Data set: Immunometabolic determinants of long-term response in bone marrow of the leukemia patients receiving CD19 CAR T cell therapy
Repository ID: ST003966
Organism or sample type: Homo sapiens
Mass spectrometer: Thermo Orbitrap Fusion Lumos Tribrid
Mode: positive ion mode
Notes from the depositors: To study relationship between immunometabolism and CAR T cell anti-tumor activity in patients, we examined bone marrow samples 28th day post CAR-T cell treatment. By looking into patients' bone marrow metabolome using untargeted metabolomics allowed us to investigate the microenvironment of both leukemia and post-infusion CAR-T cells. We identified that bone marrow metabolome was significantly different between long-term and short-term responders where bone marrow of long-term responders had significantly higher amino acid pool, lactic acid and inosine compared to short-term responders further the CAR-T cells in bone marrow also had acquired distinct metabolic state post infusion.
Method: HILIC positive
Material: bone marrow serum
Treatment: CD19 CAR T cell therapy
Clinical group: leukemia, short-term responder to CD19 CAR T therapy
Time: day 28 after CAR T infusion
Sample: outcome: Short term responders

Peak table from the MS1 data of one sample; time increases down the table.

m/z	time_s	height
338.342	2	1.3e6
555.889	2	1.0e6
97.076	2	9.5e5
111.092	2	9.3e5
276.196	2	9.1e5
535.884	2	8.9e5
151.097	2	7.5e5
149.023	2	7.3e5
255.084	2	6.3e5
100.076	2	6.0e5
165.113	2	5.6e5
283.079	2	5.0e5
163.133	2	4.6e5
391.285	2	3.6e5
533.885	2	3.6e5
329.005	2	3.5e5
328.267	2	3.2e5
98.984	2	3.1e5
136.021	2	2.9e5
120.081	2	2.7e5
136.062	2	2.6e5
596.917	2	2.6e5
109.076	2	2.5e5
250.988	2	2.5e5
554.905	2	2.4e5
282.279	2	2.3e5
256.264	2	2.1e5
553.894	2	2.1e5
371.101	2	2.0e5
299.074	2	2.0e5
192.102	2	1.8e5
274.092	2	1.7e5
228.196	3	2.1e6
288.253	3	1.8e6
294.134	3	1.8e6
149.096	3	1.7e6
266.139	3	1.6e6
194.118	3	1.3e6
244.191	3	1.2e6
253.105	3	1.0e6
